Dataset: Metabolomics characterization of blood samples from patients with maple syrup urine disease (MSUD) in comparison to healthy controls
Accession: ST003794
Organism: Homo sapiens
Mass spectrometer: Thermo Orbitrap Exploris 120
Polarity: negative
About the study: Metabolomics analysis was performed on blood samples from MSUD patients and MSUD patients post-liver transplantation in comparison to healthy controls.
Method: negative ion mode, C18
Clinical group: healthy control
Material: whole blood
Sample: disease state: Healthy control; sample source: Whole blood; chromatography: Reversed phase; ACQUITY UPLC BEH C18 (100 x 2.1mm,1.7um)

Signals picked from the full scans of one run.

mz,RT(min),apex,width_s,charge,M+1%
218.997,1.69,2.1e5,2,-,-
311.928,1.69,6.7e4,2,-,-
240.088,1.69,6.0e4,2,-,-
402.007,1.69,5.6e4,3,-,-
688.276,1.69,4.7e4,6,-,-
246.075,1.69,1.2e5,2,2,26
690.292,1.69,6.9e4,4,-,-
118.927,1.69,5.8e4,16,-,-
162.934,1.69,3.6e5,20,-,-
166.051,1.69,1.9e5,4,-,-
183.103,1.69,1.7e5,9,1,14
439.129,1.69,6.9e4,2,-,-
474.192,1.69,6.9e4,3,-,-
205.014,1.69,5.4e4,3,-,-
261.124,1.69,5.3e4,2,-,-
462.192,1.70,5.8e5,2,1,19
120.032,1.70,4.7e5,5,-,-
243.171,1.70,1.4e5,2,-,-
259.097,1.70,5.7e4,2,-,-
248.973,1.70,5.3e4,4,-,-
368.148,1.70,4.9e4,1,-,-
175.098,1.70,1.7e5,2,-,-
458.160,1.70,1.5e5,2,1,26
277.976,1.70,1.2e5,2,-,-
464.207,1.70,6.9e4,2,-,-
317.114,1.70,5.1e4,4,-,-
206.947,1.70,4.6e4,2,-,-
153.019,1.71,7.0e5,2,1,8
224.062,1.71,4.6e5,4,-,-
134.061,1.71,2.0e5,2,-,-
225.060,1.71,7.1e4,1,-,-
190.949,1.71,6.9e4,3,-,-
214.145,1.71,6.0e4,2,-,-
530.218,1.71,5.5e4,5,-,-
512.244,1.71,5.4e4,2,-,-
168.989,1.71,7.5e5,1,-,-
470.196,1.71,6.3e5,2,1,24
115.921,1.71,5.0e5,9,-,-
238.077,1.71,4.0e5,2,2,25
401.241,1.71,1.7e5,2,-,-
398.266,1.71,6.7e4,2,-,-
838.937,1.71,6.7e4,2,2,84
338.245,1.71,5.4e4,2,-,-
506.218,1.71,5.4e4,5,-,-
520.234,1.71,5.2e4,2,-,-
468.202,1.71,5.1e4,1,-,-
550.244,1.71,4.8e4,3,-,-
199.098,1.72,8.1e4,5,-,-
172.040,1.72,6.2e4,2,-,-
510.188,1.72,6.0e4,3,-,-
268.083,1.72,5.2e4,3,-,-
397.150,1.72,4.4e5,3,1,22
189.113,1.72,4.3e5,3,1,11
313.119,1.72,2.6e5,3,1,20
239.085,1.72,2.2e5,2,2,26
526.259,1.72,1.9e5,2,1,25
182.010,1.72,1.7e5,3,-,-
674.297,1.72,7.3e4,5,1,38
448.157,1.72,5.2e4,4,-,-
79.957,1.72,4.8e4,2,-,-
115.921,1.73,6.2e5,2,-,-
229.145,1.73,3.2e5,2,1,15
104.021,1.73,3.1e5,3,-,-
255.114,1.73,1.8e5,3,1,18
158.119,1.73,1.4e5,2,-,-
133.066,1.73,1.4e5,2,-,-
188.072,1.73,1.1e5,2,-,-
331.130,1.73,8.2e4,2,-,-
423.203,1.73,7.7e4,6,-,-
425.218,1.73,7.4e4,6,-,-
321.044,1.73,6.7e4,2,-,-
273.171,1.73,6.1e4,3,-,-
360.239,1.73,4.7e4,2,-,-
160.939,1.73,3.9e5,19,-,-
271.985,1.73,1.6e5,3,-,-
514.325,1.73,1.3e5,3,1,33
179.883,1.73,1.3e5,2,-,-
143.071,1.73,1.2e5,2,-,-
632.286,1.73,8.6e4,2,1,33
188.952,1.73,8.3e4,3,-,-
541.266,1.73,7.7e4,1,-,-
299.186,1.73,7.6e4,2,-,-
672.281,1.73,7.2e4,5,-,-
511.350,1.73,6.4e4,2,-,-
284.114,1.73,6.1e4,2,-,-
245.067,1.73,4.8e4,2,-,-
327.144,1.73,4.8e4,3,-,-
434.197,1.73,5.5e5,2,1,17
639.344,1.73,5.0e5,2,1,31
583.281,1.73,4.5e5,3,1,43
115.076,1.73,3.8e5,5,1,9
433.074,1.73,2.8e5,1,-,-
188.007,1.73,2.3e5,2,-,-
207.012,1.73,2.3e5,2,-,-
107.050,1.73,2.2e5,2,-,-
286.932,1.73,1.5e5,2,-,-
397.004,1.73,1.3e5,1,-,-
385.169,1.73,1.2e5,2,1,27
301.202,1.73,1.1e5,2,-,-
245.139,1.73,9.6e4,3,-,-
